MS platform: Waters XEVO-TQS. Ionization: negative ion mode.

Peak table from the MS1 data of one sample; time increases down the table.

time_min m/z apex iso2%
11.88 226.822 1.9e6 -
11.88 297.754 1.9e6 -
11.92 325.793 6.1e6 -
11.92 479.491 3.5e6 -
11.92 284.694 3.0e6 -
11.92 327.266 2.9e6 -
11.92 313.182 2.8e6 -
11.92 479.875 2.4e6 -
11.92 337.380 2.2e6 -
11.92 160.880 1.9e6 -
11.92 253.390 1.7e6 -
11.92 353.256 1.6e6 -
11.96 340.901 3.0e6 -
11.96 226.758 2.3e6 -
11.96 256.655 2.0e6 -
12.01 296.666 8.9e6 -
12.01 421.047 3.7e6 -
12.01 326.818 2.8e6 -
12.01 297.946 2.4e6 -
12.01 227.334 2.1e6 -
12.05 340.389 4.6e6 -
12.05 157.039 2.8e6 -
12.05 313.374 2.7e6 -
12.10 326.882 3.7e6 -
12.10 327.138 3.6e6 -
12.10 341.157 2.8e6 -
12.10 479.555 2.6e6 -
12.10 147.179 2.6e6 -
12.10 266.897 2.4e6 -
12.10 209.984 2.4e6 -
12.10 252.877 2.3e6 -
12.14 479.171 3.9e6 -
12.14 269.010 3.2e6 -
12.14 146.987 3.1e6 -
12.14 298.074 2.5e6 -
12.14 352.936 2.0e6 -
12.14 264.721 1.6e6 -
12.18 312.030 6.3e6 -
12.23 281.045 3.4e6 -
12.23 326.946 2.6e6 -
